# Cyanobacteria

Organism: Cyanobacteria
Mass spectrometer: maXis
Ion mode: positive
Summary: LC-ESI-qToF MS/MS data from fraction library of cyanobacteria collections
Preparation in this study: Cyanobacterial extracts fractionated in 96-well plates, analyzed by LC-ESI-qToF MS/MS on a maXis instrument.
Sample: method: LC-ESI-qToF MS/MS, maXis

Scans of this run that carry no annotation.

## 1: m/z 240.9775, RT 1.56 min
{101.0390, 11}
{115.9807, 7}
{126.1307, 6}
{130.0547, 8}
{158.8941, 7}
{162.9362, 8}
{162.9737, 100}
{163.9820, 7}
{164.0712, 9}
{167.9306, 7}
{178.9487, 8}
{179.9528, 9}
{180.9843, 9}
{184.9218, 7}
{184.9516, 8}
{192.9647, 8}
{198.1191, 8}
{199.9865, 7}
{203.1031, 7}
{205.1648, 8}
{228.1183, 8}
{239.0963, 8}

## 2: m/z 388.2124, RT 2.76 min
{91.0552, 30}
{97.1341, 25}
{149.0387, 28}
{149.0995, 25}
{151.0452, 24}
{152.0541, 26}
{156.8882, 24}
{164.0532, 22}
{178.0667, 42}
{180.0845, 39}
{189.0639, 22}
{210.9175, 25}
{216.0838, 33}
{218.0982, 35}
{223.0690, 28}
{241.1378, 24}
{268.1211, 29}
{289.1240, 32}
{340.1756, 23}
{356.2057, 37}
{370.2160, 100}
{371.2160, 23}

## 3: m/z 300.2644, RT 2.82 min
{75.9027, 36}
{109.0587, 34}
{140.1416, 49}
{152.0552, 34}
{160.0880, 33}
{162.9703, 57}
{171.1330, 37}
{194.0639, 35}
{197.0169, 43}
{220.0740, 35}
{220.9242, 37}
{236.1145, 55}
{239.2318, 35}
{240.9875, 43}
{246.0648, 33}
{253.1113, 38}
{262.0584, 39}
{267.1120, 47}
{276.2747, 35}
{280.1040, 66}
{283.1785, 33}
{298.1118, 100}

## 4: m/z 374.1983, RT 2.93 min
{103.0233, 58}
{114.0617, 56}
{117.0721, 69}
{129.0873, 63}
{139.0059, 56}
{178.0703, 96}
{181.0341, 62}
{181.0686, 58}
{185.1330, 66}
{203.0744, 60}
{204.0800, 100}
{216.0913, 68}
{226.0847, 63}
{230.1138, 58}
{246.1023, 57}
{261.1294, 62}
{330.0690, 58}
{349.6682, 60}
{354.0887, 60}
{371.1774, 57}
{372.1935, 93}
{372.2399, 60}

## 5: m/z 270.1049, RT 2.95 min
{111.0269, 6}
{127.0803, 6}
{141.0975, 5}
{152.0547, 40}
{153.0502, 9}
{154.0715, 6}
{157.0304, 6}
{162.0710, 6}
{177.0591, 6}
{181.1091, 6}
{190.0694, 16}
{191.0315, 6}
{192.0865, 6}
{203.0833, 6}
{220.0810, 56}
{221.0853, 12}
{228.0672, 7}
{238.0900, 100}
{239.0935, 18}
{250.0866, 9}
{252.1031, 18}
{268.1013, 7}

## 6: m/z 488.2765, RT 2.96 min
{131.0893, 67}
{152.1258, 87}
{176.0739, 71}
{179.1109, 72}
{194.1107, 74}
{201.0910, 75}
{245.0383, 94}
{247.1290, 85}
{248.8070, 78}
{260.1444, 75}
{261.1180, 68}
{282.2277, 67}
{307.1050, 68}
{371.2382, 70}
{392.2708, 75}
{413.2553, 94}
{414.2747, 100}
{441.2518, 75}
{443.2266, 71}
{449.5055, 67}
{471.1674, 70}
{473.2267, 80}

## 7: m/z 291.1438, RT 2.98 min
{111.0839, 68}
{140.1037, 55}
{152.0571, 67}
{157.0900, 65}
{159.0669, 59}
{160.1326, 91}
{178.0894, 59}
{180.0549, 75}
{180.0870, 63}
{189.1157, 65}
{197.1059, 55}
{199.0780, 65}
{201.1248, 57}
{215.0447, 65}
{218.0850, 70}
{228.0877, 62}
{230.0427, 68}
{231.1429, 63}
{269.1484, 62}
{273.2256, 58}
{274.1354, 76}
{289.1354, 100}

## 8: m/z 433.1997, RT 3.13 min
{105.0723, 9}
{138.0336, 8}
{145.1043, 13}
{149.0872, 9}
{157.1019, 12}
{166.0704, 10}
{192.0476, 7}
{209.1607, 8}
{213.1006, 8}
{220.0825, 8}
{328.2016, 8}
{356.2082, 13}
{358.2243, 18}
{370.2156, 7}
{372.2345, 100}
{386.1775, 17}
{390.2468, 54}
{404.2137, 9}
{418.2322, 15}
{430.2557, 8}
{431.2085, 9}
{431.2205, 18}

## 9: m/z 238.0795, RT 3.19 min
{97.0135, 33}
{100.1124, 9}
{107.0887, 9}
{124.0400, 10}
{136.0203, 13}
{145.0992, 9}
{149.0328, 16}
{152.0532, 19}
{159.1118, 9}
{162.9739, 14}
{163.0437, 11}
{164.0544, 16}
{167.1030, 12}
{174.0878, 9}
{177.0567, 9}
{178.0673, 94}
{179.0679, 20}
{181.1214, 35}
{192.0822, 18}
{215.1174, 10}
{220.0769, 100}
{221.0830, 15}

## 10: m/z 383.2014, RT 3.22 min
{165.0537, 5}
{169.0668, 4}
{174.0800, 5}
{176.1211, 4}
{182.1332, 5}
{199.1227, 5}
{203.1041, 100}
{204.1077, 14}
{205.1121, 4}
{209.0334, 5}
{209.8200, 5}
{225.1572, 4}
{236.1563, 5}
{237.1606, 4}
{255.1029, 4}
{258.1926, 5}
{278.1925, 5}
{317.1149, 5}
{333.1305, 5}
{361.1658, 7}
{363.1787, 5}
{364.1541, 5}

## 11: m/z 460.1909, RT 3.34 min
{105.0675, 12}
{119.0898, 13}
{166.0578, 12}
{199.0191, 13}
{211.0301, 14}
{220.0086, 15}
{228.1179, 15}
{237.0261, 14}
{249.1242, 12}
{251.1640, 12}
{259.1725, 12}
{342.1900, 17}
{344.1589, 14}
{351.0796, 14}
{360.6801, 13}
{376.0703, 20}
{390.1588, 14}
{417.2707, 14}
{450.6751, 13}
{457.1289, 12}
{457.8611, 17}
{458.1939, 100}

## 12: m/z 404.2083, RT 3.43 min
{119.0856, 15}
{152.0543, 20}
{155.0826, 14}
{178.0694, 13}
{194.0648, 22}
{208.0791, 31}
{232.0801, 13}
{236.0749, 16}
{268.0998, 14}
{336.1730, 13}
{354.1477, 13}
{354.1866, 15}
{358.1866, 15}
{370.1876, 16}
{372.1993, 46}
{386.2112, 30}
{387.2159, 16}
{388.2304, 100}
{389.2279, 21}
{390.2114, 66}
{401.2303, 17}
{402.2161, 14}

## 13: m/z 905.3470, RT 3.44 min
{375.1951, 6}
{377.2411, 6}
{399.2278, 6}
{444.2085, 9}
{456.1809, 6}
{460.4803, 6}
{463.2820, 6}
{466.1497, 92}
{467.1477, 21}
{467.2833, 6}
{468.1483, 21}
{469.1472, 13}
{484.1558, 100}
{485.1641, 15}
{486.1562, 37}
{487.1592, 34}
{488.1583, 6}
{508.1795, 6}
{558.6570, 6}
{565.2531, 6}
{569.2492, 6}
{895.2898, 6}

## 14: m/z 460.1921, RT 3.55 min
{147.0167, 38}
{149.0605, 40}
{172.0694, 38}
{206.0292, 64}
{216.0442, 33}
{219.1151, 41}
{289.0833, 40}
{316.1487, 36}
{335.1904, 33}
{358.1823, 32}
{370.1883, 35}
{381.2603, 46}
{385.1448, 33}
{401.0630, 38}
{410.2266, 33}
{413.1879, 36}
{442.2168, 49}
{443.1919, 36}
{444.2309, 41}
{457.7676, 36}
{458.1667, 73}
{458.1959, 100}

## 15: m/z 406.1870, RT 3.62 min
{152.0521, 41}
{161.0957, 32}
{178.0707, 29}
{194.0621, 34}
{208.0806, 62}
{220.0788, 39}
{232.0772, 56}
{246.0969, 30}
{288.1030, 40}
{338.1550, 44}
{356.1680, 96}
{357.1756, 41}
{370.1830, 36}
{374.1775, 42}
{375.1782, 30}
{388.1950, 100}
{388.2290, 87}
{389.1910, 33}
{389.2305, 33}
{390.2064, 39}
{403.2449, 38}
{404.1856, 45}

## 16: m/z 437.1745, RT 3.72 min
{171.1168, 15}
{182.0626, 17}
{194.0601, 20}
{208.0773, 14}
{209.0849, 16}
{232.0797, 15}
{254.0870, 17}
{268.0935, 20}
{366.1543, 17}
{370.1843, 26}
{386.1778, 19}
{388.1931, 59}
{389.1925, 20}
{402.2097, 30}
{404.2206, 14}
{406.2024, 22}
{418.2057, 77}
{419.2100, 26}
{420.2188, 100}
{421.2245, 32}
{422.2169, 15}
{435.2303, 22}

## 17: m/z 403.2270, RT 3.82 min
{139.0503, 12}
{152.0525, 35}
{153.0588, 30}
{166.0305, 14}
{178.0677, 83}
{180.0871, 13}
{194.0678, 12}
{204.0825, 13}
{232.0776, 37}
{256.1183, 15}
{286.1566, 17}
{296.1055, 12}
{338.1586, 14}
{338.1730, 21}
{338.1931, 26}
{356.1671, 19}
{356.2045, 17}
{370.2197, 89}
{374.1766, 14}
{388.1960, 29}
{388.2273, 100}
{401.2274, 22}

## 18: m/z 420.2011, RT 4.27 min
{125.0264, 28}
{141.0712, 26}
{152.0548, 56}
{159.1171, 29}
{175.0795, 24}
{186.1468, 24}
{208.0774, 34}
{250.0905, 25}
{319.2916, 24}
{351.1913, 24}
{352.1716, 29}
{354.1843, 29}
{368.1656, 54}
{372.1990, 44}
{377.9005, 24}
{384.1930, 50}
{386.1721, 32}
{390.2149, 74}
{391.2200, 32}
{402.2040, 53}
{404.2218, 47}
{418.2004, 100}

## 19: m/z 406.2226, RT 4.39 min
{97.0071, 15}
{137.0297, 9}
{143.0900, 12}
{163.0449, 10}
{166.0685, 16}
{178.0701, 31}
{206.9383, 10}
{220.0703, 13}
{339.1976, 10}
{354.1854, 21}
{354.2561, 11}
{356.2036, 28}
{370.2132, 14}
{371.2200, 15}
{372.1964, 10}
{372.9460, 11}
{386.2203, 13}
{388.2309, 100}
{388.2831, 11}
{389.2330, 30}
{390.2306, 12}
{403.2375, 10}

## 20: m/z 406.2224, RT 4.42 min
{91.0550, 7}
{161.0990, 7}
{165.0692, 7}
{178.0681, 30}
{179.0739, 14}
{192.0832, 17}
{217.0999, 7}
{220.0831, 10}
{282.0970, 7}
{338.1926, 9}
{354.1903, 8}
{355.1845, 10}
{356.2043, 28}
{357.2072, 9}
{370.2186, 9}
{374.2025, 7}
{382.6525, 7}
{386.2113, 9}
{387.9893, 7}
{388.2286, 100}
{389.2309, 31}
{404.2335, 7}

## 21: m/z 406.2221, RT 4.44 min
{152.0524, 9}
{153.0567, 7}
{178.0675, 25}
{179.0710, 7}
{180.0743, 6}
{192.0818, 5}
{220.0839, 11}
{286.1631, 10}
{338.1884, 5}
{354.1874, 8}
{355.1927, 5}
{356.2025, 19}
{357.2043, 15}
{370.2217, 19}
{386.2206, 6}
{387.2224, 7}
{388.2291, 100}
{389.2303, 25}
{390.2265, 6}
{391.2279, 6}
{403.2468, 8}
{404.2207, 13}

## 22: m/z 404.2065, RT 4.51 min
{66.0633, 7}
{76.9324, 7}
{105.0694, 6}
{138.0450, 6}
{143.0882, 6}
{152.0493, 10}
{164.0172, 6}
{178.0693, 44}
{179.0742, 9}
{192.0844, 7}
{220.0786, 8}
{354.1906, 19}
{356.2038, 17}
{370.2184, 28}
{373.1997, 6}
{374.2117, 7}
{386.2126, 32}
{387.2227, 10}
{388.2294, 100}
{389.2301, 32}
{397.1377, 7}
{402.2329, 10}

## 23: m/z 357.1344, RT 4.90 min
{105.0715, 65}
{107.0906, 61}
{110.0959, 87}
{136.1203, 68}
{139.0431, 79}
{139.0599, 61}
{140.0588, 74}
{153.0598, 69}
{179.0654, 58}
{181.0604, 57}
{199.1031, 56}
{207.0358, 75}
{220.9354, 62}
{241.1497, 62}
{247.1425, 57}
{279.1861, 56}
{298.8973, 62}
{306.9407, 67}
{311.1780, 61}
{328.2422, 69}
{343.2323, 65}
{355.2822, 100}

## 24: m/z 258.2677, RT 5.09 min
{112.1227, 69}
{135.1168, 58}
{137.0952, 55}
{147.9327, 65}
{170.2025, 72}
{173.0891, 61}
{178.0523, 59}
{189.1624, 71}
{193.0585, 56}
{197.1339, 64}
{199.9975, 55}
{200.1241, 61}
{203.0886, 65}
{215.0828, 89}
{225.1548, 56}
{226.1263, 75}
{227.1426, 100}
{234.9440, 59}
{239.1859, 65}
{240.0633, 61}
{255.1479, 61}
{256.1376, 59}

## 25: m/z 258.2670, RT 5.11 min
{95.0832, 56}
{98.9351, 45}
{109.0002, 49}
{117.0675, 44}
{131.0892, 58}
{151.1184, 50}
{161.1395, 43}
{165.1633, 46}
{179.1374, 45}
{181.1007, 52}
{187.1183, 65}
{214.9133, 51}
{218.9440, 52}
{221.0844, 43}
{224.1530, 88}
{224.2176, 47}
{227.0818, 59}
{228.1467, 76}
{236.9586, 46}
{239.1797, 100}
{240.2648, 56}
{256.2633, 87}

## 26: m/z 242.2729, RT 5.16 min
{55.0839, 64}
{95.0463, 59}
{107.9760, 57}
{108.0877, 81}
{109.0250, 64}
{119.0179, 59}
{130.0860, 67}
{143.1043, 55}
{151.9807, 64}
{159.9742, 60}
{162.9720, 67}
{178.9960, 52}
{183.1284, 69}
{184.1209, 64}
{186.9675, 59}
{198.0120, 65}
{203.1037, 100}
{216.1520, 60}
{222.9080, 49}
{223.1547, 55}
{226.2515, 67}
{240.1708, 64}

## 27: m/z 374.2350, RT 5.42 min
{63.9071, 52}
{115.0542, 62}
{117.0719, 51}
{140.0613, 55}
{141.0550, 47}
{143.0879, 48}
{145.1015, 62}
{153.0595, 58}
{173.1258, 49}
{226.9501, 46}
{240.8843, 45}
{246.1644, 58}
{253.1615, 45}
{263.1707, 49}
{297.1832, 71}
{325.1116, 46}
{328.8654, 45}
{329.1795, 64}
{342.2132, 95}
{371.1633, 100}
{371.2214, 59}
{372.1591, 65}

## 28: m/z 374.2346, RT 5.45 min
{93.0717, 58}
{119.0528, 46}
{128.1480, 44}
{129.0712, 42}
{132.0824, 41}
{139.0538, 76}
{140.0540, 40}
{185.1380, 42}
{219.1180, 42}
{254.1346, 43}
{261.1629, 64}
{273.7228, 42}
{275.1075, 40}
{288.2006, 43}
{293.2125, 42}
{306.1395, 54}
{325.0828, 42}
{337.2193, 40}
{342.1862, 49}
{342.2298, 100}
{356.1997, 50}
{371.1628, 86}

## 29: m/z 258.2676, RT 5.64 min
{93.0697, 70}
{111.1195, 43}
{125.0909, 43}
{156.8929, 43}
{164.1498, 43}
{165.1628, 49}
{166.9926, 39}
{169.0669, 43}
{181.9641, 60}
{189.1647, 42}
{197.1532, 45}
{212.1213, 41}
{215.0971, 54}
{224.1579, 40}
{227.1177, 62}
{230.0577, 53}
{239.1824, 36}
{240.2769, 28}
{241.8859, 50}
{256.2302, 63}
{256.2594, 28}
{256.2991, 100}

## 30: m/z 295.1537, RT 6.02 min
{90.9791, 20}
{127.0261, 18}
{149.0241, 35}
{151.1526, 20}
{155.0709, 19}
{158.9669, 24}
{159.1186, 25}
{160.1334, 61}
{161.1471, 18}
{214.9192, 17}
{219.0560, 19}
{229.0807, 19}
{232.9286, 20}
{253.9695, 18}
{257.2460, 47}
{258.1577, 18}
{279.2361, 21}
{288.1261, 20}
{293.1385, 29}
{293.1743, 37}
{293.2084, 100}
{293.2422, 63}

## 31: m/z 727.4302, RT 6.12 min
{194.0661, 66}
{223.1548, 69}
{235.0688, 70}
{250.0011, 72}
{257.1192, 70}
{287.1234, 70}
{321.2540, 70}
{327.9019, 80}
{333.2177, 66}
{363.1408, 100}
{408.8604, 66}
{415.8281, 78}
{416.2300, 72}
{420.2067, 67}
{440.2442, 66}
{478.7358, 75}
{536.2479, 66}
{546.2681, 73}
{652.8380, 67}
{677.9114, 77}
{694.0923, 70}
{707.4803, 80}

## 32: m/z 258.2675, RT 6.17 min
{101.9853, 57}
{111.0357, 52}
{119.0941, 55}
{121.0986, 58}
{127.0463, 67}
{133.0885, 87}
{141.0854, 67}
{147.9859, 51}
{155.1130, 51}
{174.9216, 59}
{189.1842, 51}
{197.1394, 70}
{199.9635, 81}
{207.1763, 51}
{215.0739, 59}
{241.0974, 54}
{256.2632, 100}
{256.2985, 62}

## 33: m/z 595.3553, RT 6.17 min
{120.0866, 39}
{174.0907, 30}
{186.0898, 34}
{192.9560, 27}
{225.9316, 32}
{229.1139, 36}
{231.0219, 31}
{232.0940, 31}
{254.0742, 36}
{265.1309, 30}
{301.1389, 93}
{313.1686, 27}
{315.1896, 100}
{317.1102, 91}
{317.1674, 39}
{317.2097, 83}
{318.1146, 48}
{318.2127, 62}
{333.1999, 29}
{338.1592, 36}
{497.1480, 31}
{509.2562, 50}

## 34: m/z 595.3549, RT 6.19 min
{109.0979, 47}
{171.0629, 51}
{214.1233, 43}
{236.0373, 45}
{288.9190, 45}
{301.1397, 59}
{303.1414, 50}
{304.1715, 40}
{315.1884, 100}
{317.1152, 62}
{317.2091, 49}
{319.1173, 41}
{319.2333, 51}
{344.9345, 40}
{375.9296, 39}
{512.3690, 39}
{532.8154, 39}
{533.3622, 46}
{547.9072, 40}
{551.3228, 39}
{565.3136, 44}
{573.7350, 39}

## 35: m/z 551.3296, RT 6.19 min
{113.0963, 52}
{116.9922, 46}
{129.0485, 54}
{142.0682, 54}
{150.0388, 64}
{171.1046, 58}
{186.0924, 47}
{189.0883, 48}
{269.9587, 47}
{273.1533, 100}
{277.1779, 56}
{281.1718, 53}
{304.1610, 59}
{315.1935, 48}
{330.1694, 59}
{399.2430, 67}
{399.9552, 51}
{466.2591, 49}
{481.2914, 59}
{495.2061, 54}
{495.3257, 47}
{509.6649, 48}

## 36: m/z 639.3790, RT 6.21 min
{145.9686, 69}
{191.1108, 72}
{203.0800, 100}
{215.0885, 75}
{222.8904, 70}
{245.1535, 70}
{289.1372, 69}
{333.2018, 80}
{341.8990, 70}
{361.2548, 75}
{407.1522, 69}
{426.2137, 70}
{440.1694, 73}
{477.7351, 69}
{505.3247, 78}
{524.8014, 73}
{553.3043, 75}
{555.7527, 80}
{560.2993, 87}
{573.7495, 72}
{619.8201, 69}
{635.4556, 100}

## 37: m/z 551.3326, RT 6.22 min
{155.0709, 70}
{170.0908, 91}
{177.1096, 81}
{179.0735, 67}
{194.0635, 83}
{199.1313, 67}
{238.9574, 66}
{243.1197, 94}
{278.2061, 58}
{306.9897, 61}
{309.1767, 67}
{350.8951, 67}
{375.2601, 59}
{387.3742, 100}
{388.2325, 58}
{428.1595, 63}
{460.8085, 58}
{503.2464, 61}
{508.1474, 70}
{518.2879, 61}
{536.5710, 64}
{549.2855, 64}

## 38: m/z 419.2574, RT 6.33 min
{127.1496, 43}
{152.0590, 42}
{164.0302, 37}
{167.0725, 49}
{171.0630, 44}
{195.1186, 41}
{274.1313, 40}
{275.1703, 41}
{282.1273, 39}
{299.1867, 44}
{324.2042, 38}
{335.8756, 44}
{350.8894, 44}
{356.2148, 41}
{357.9260, 37}
{372.1936, 37}
{388.2311, 100}
{390.2448, 38}
{393.7108, 43}
{402.2194, 40}
{417.2219, 42}
{417.2539, 61}

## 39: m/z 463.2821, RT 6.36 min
{156.0792, 65}
{166.1040, 70}
{168.8963, 71}
{177.0895, 78}
{208.1401, 99}
{215.0902, 71}
{226.9487, 65}
{243.1260, 72}
{282.9370, 64}
{284.1670, 62}
{288.9547, 72}
{326.8947, 72}
{328.8907, 64}
{333.7307, 84}
{337.1536, 100}
{339.9331, 68}
{359.0265, 65}
{377.1892, 84}
{391.2504, 72}
{401.0270, 74}
{415.2769, 77}
{438.5092, 68}

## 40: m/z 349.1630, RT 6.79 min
{91.0609, 56}
{121.0984, 61}
{133.0973, 60}
{151.1158, 68}
{221.0961, 82}
{242.2141, 60}
{249.1395, 54}
{254.8804, 49}
{289.1945, 72}
{305.2026, 58}
{318.1649, 50}
{328.2444, 100}
{343.9996, 56}
{347.2076, 49}

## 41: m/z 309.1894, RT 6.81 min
{96.9750, 91}
{109.1038, 82}
{135.1119, 70}
{149.0203, 79}
{170.9898, 79}
{179.9078, 62}
{186.9321, 95}
{192.9198, 98}
{221.1573, 84}
{224.0952, 93}
{229.0752, 80}
{241.0908, 64}
{247.1610, 62}
{252.9014, 71}
{271.8814, 68}
{275.2193, 91}
{299.1896, 80}
{307.1860, 100}

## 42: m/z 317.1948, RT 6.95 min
{128.0645, 8}
{143.1852, 13}
{151.1182, 12}
{153.8956, 11}
{161.1343, 9}
{179.1425, 9}
{187.1118, 13}
{217.1913, 9}
{221.8929, 9}
{230.9308, 9}
{231.1366, 10}
{235.2058, 9}
{236.2022, 15}
{256.0766, 9}
{273.9826, 8}
{299.1587, 8}
{311.3569, 9}
{315.1035, 10}
{315.2243, 100}

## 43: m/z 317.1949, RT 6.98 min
{124.1176, 20}
{129.0506, 19}
{184.9806, 18}
{193.1963, 19}
{203.9144, 16}
{204.1788, 16}
{205.0556, 17}
{211.1511, 21}
{216.8460, 16}
{232.9312, 22}
{232.9768, 18}
{233.9013, 19}
{235.2052, 21}
{237.1176, 18}
{257.1892, 17}
{278.2355, 16}
{281.2529, 18}
{306.1424, 18}
{310.0201, 22}
{315.1166, 16}
{315.1696, 16}
{315.2260, 100}

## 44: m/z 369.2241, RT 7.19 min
{109.0999, 42}
{128.0555, 34}
{171.1175, 44}
{219.1354, 44}
{230.1965, 36}
{231.1518, 43}
{262.1349, 37}
{263.1671, 43}
{287.1638, 44}
{288.7952, 41}
{292.1229, 40}
{293.2022, 38}
{303.1620, 44}
{308.8895, 34}
{313.9190, 35}
{316.9344, 37}
{325.2044, 32}
{326.2318, 36}
{328.2047, 42}
{367.1538, 38}
{367.2243, 100}
{367.2982, 39}

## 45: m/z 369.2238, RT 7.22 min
{109.0978, 51}
{145.1016, 43}
{175.1477, 46}
{186.9947, 39}
{249.1865, 61}
{285.0226, 51}
{301.1310, 48}
{301.1785, 48}
{310.1323, 37}
{313.1716, 48}
{317.9056, 40}
{326.2028, 40}
{327.2317, 54}
{329.1463, 64}
{329.2402, 39}
{335.2661, 45}
{339.2355, 37}
{340.9937, 41}
{367.2268, 100}

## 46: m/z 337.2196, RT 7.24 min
{93.0658, 9}
{110.0332, 16}
{121.0623, 13}
{121.0853, 8}
{155.0632, 7}
{164.9693, 9}
{181.0973, 8}
{207.1425, 7}
{221.1481, 9}
{222.1572, 25}
{223.1653, 10}
{229.8885, 11}
{235.1221, 11}
{237.1438, 15}
{251.1592, 8}
{259.0920, 8}
{263.1624, 100}
{264.1635, 21}
{305.1751, 7}
{319.2260, 18}
{320.2290, 14}
{335.1767, 8}

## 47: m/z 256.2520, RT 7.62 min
{133.0858, 74}
{133.8492, 76}
{137.1250, 66}
{139.1108, 94}
{172.1889, 68}
{175.9281, 76}
{186.1272, 94}
{189.1610, 70}
{193.0550, 72}
{195.1363, 89}
{200.1065, 100}
{208.0733, 94}
{213.9181, 77}
{224.1038, 77}
{238.0962, 91}
{239.2398, 70}
{250.0163, 72}

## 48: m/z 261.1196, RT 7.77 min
{135.1214, 70}
{163.9868, 78}
{185.0920, 72}
{189.1486, 54}
{192.9351, 46}
{210.1202, 75}
{259.0732, 87}
{259.1121, 100}
{259.2829, 52}

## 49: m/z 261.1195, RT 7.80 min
{125.0863, 19}
{168.0925, 19}
{180.9639, 20}
{190.0747, 22}
{198.9205, 19}
{245.1158, 29}
{255.1442, 29}
{258.2807, 22}
{259.0824, 18}
{259.1140, 23}
{259.2838, 100}

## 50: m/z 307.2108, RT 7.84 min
{47.0251, 8}
{66.0422, 7}
{117.8677, 9}
{121.1137, 10}
{133.9898, 9}
{162.9355, 8}
{177.1712, 8}
{179.1025, 8}
{181.1245, 8}
{189.1291, 7}
{189.1702, 13}
{193.8636, 11}
{221.8156, 12}
{224.1040, 7}
{235.1723, 10}
{237.1268, 8}
{259.2463, 23}
{265.1498, 8}
{269.2283, 11}
{287.2446, 8}
{305.1581, 100}
{305.2475, 10}

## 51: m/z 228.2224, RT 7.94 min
{117.9305, 83}
{125.0886, 71}
{128.9332, 75}
{129.9522, 90}
{139.1440, 92}
{143.9586, 98}
{145.9280, 100}
{158.9703, 96}
{163.9332, 98}
{177.0893, 83}
{184.9592, 69}
{185.0296, 90}
{186.1847, 71}
{186.9296, 98}
{189.0226, 88}
{190.1160, 81}
{210.0997, 85}
{210.2355, 71}

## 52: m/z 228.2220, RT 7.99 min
{125.0774, 42}
{125.9738, 54}
{133.1021, 42}
{139.9386, 45}
{140.9930, 45}
{141.9566, 44}
{143.0043, 50}
{143.9603, 47}
{145.9302, 74}
{145.9588, 50}
{147.9542, 55}
{153.0918, 45}
{158.9639, 100}
{159.9691, 57}
{161.9463, 42}
{184.8941, 52}
{186.9550, 53}
{194.1353, 44}
{204.9646, 45}
{208.9038, 42}
{209.1516, 51}
{226.1827, 49}

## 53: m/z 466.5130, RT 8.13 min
{142.1650, 79}
{147.1174, 100}
{162.0498, 69}
{262.8501, 71}
{262.9275, 73}
{265.9501, 65}
{282.0493, 71}
{301.1545, 69}
{319.2621, 82}
{346.2431, 63}
{353.8470, 61}
{373.2104, 65}
{393.2079, 68}
{398.8918, 74}
{401.0213, 60}
{404.1923, 69}
{417.8263, 61}
{430.8969, 63}
{463.2781, 71}
{463.7773, 90}
{464.1755, 63}
{464.2999, 69}

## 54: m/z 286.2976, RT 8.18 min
{128.9940, 46}
{155.0260, 31}
{155.1081, 42}
{158.9609, 32}
{199.1450, 35}
{207.8697, 31}
{220.9391, 77}
{227.0665, 31}
{230.9005, 50}
{239.0862, 42}
{243.8459, 44}
{253.2194, 32}
{258.2820, 31}
{268.3056, 33}
{280.3376, 42}
{284.2955, 100}

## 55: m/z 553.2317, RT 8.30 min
{140.0445, 21}
{157.0673, 20}
{169.0486, 20}
{185.1458, 24}
{199.0889, 27}
{236.0706, 18}
{271.0746, 19}
{299.1861, 21}
{337.1017, 18}
{338.9607, 18}
{351.2691, 23}
{356.9169, 24}
{412.3851, 24}
{417.1601, 21}
{419.1777, 22}
{430.9225, 20}
{438.1583, 26}
{485.7724, 18}
{505.1897, 18}
{505.3239, 24}
{545.7515, 20}
{551.3583, 100}

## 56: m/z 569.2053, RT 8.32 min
{129.9907, 39}
{190.0665, 38}
{226.9473, 60}
{287.8895, 40}
{293.9934, 36}
{311.9367, 48}
{313.2775, 47}
{333.1995, 43}
{338.2467, 40}
{361.1901, 41}
{362.9310, 100}
{418.9306, 40}
{421.6563, 38}
{427.3029, 52}
{436.9470, 39}
{460.1888, 50}
{468.2895, 38}
{497.1964, 55}
{536.7734, 38}
{566.3205, 42}
{567.2869, 42}
{567.6107, 37}

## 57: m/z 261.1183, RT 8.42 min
{49.9183, 46}
{111.9203, 53}
{156.0737, 41}
{190.8631, 49}
{258.2806, 34}
{259.0815, 34}
{259.0895, 41}
{259.1946, 40}
{259.2821, 100}

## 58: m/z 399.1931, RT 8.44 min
{110.0227, 76}
{137.1321, 73}
{192.9611, 75}
{199.0691, 85}
{231.0758, 71}
{253.8327, 69}
{255.1949, 88}
{256.2707, 97}
{259.9479, 83}
{262.9537, 90}
{273.1166, 81}
{277.1972, 81}
{296.2909, 88}
{330.2556, 81}
{357.2026, 100}
{359.1123, 86}
{359.1576, 76}
{394.2155, 76}
{395.2318, 78}
{397.1795, 86}
{397.2412, 75}
{397.2772, 73}

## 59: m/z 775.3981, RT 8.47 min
{399.2115, 100}
{400.2145, 26}
{401.2083, 14}

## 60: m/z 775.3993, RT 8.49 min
{158.9637, 6}
{226.9518, 12}
{251.1161, 6}
{265.9620, 6}
{288.9235, 8}
{319.2234, 6}
{362.9221, 10}
{398.7970, 8}
{399.2104, 100}
{400.2131, 33}
{401.2053, 16}
{402.2126, 9}
{403.2331, 7}
{484.9128, 6}
{503.9868, 7}
{504.5813, 10}
{515.8655, 6}
{574.7929, 6}
{670.2525, 7}
{771.4893, 9}
{772.4873, 12}
{773.4921, 13}

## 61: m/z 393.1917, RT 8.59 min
{129.9882, 77}
{148.9822, 89}
{172.1236, 67}
{195.0957, 100}
{205.8428, 74}
{214.1082, 75}
{259.0627, 70}
{267.1659, 79}
{273.0439, 59}
{298.9103, 79}
{315.8537, 69}
{350.0908, 69}
{366.2111, 57}
{390.1757, 61}
{390.2542, 44}
{391.1984, 80}

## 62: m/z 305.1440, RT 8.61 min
{130.0746, 62}
{149.0261, 49}
{201.0849, 68}
{303.1020, 100}
{303.1838, 72}

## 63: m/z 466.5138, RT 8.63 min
{120.9889, 39}
{158.9688, 44}
{175.0029, 42}
{242.2839, 47}
{243.9393, 37}
{265.9617, 50}
{283.1875, 59}
{285.9608, 37}
{288.9100, 42}
{294.2219, 37}
{306.9125, 49}
{323.1472, 44}
{383.1038, 43}
{408.8521, 44}
{435.2426, 43}
{449.3737, 36}
{463.2121, 52}
{463.2756, 100}
{463.3706, 39}
{463.7748, 37}
{464.2938, 95}
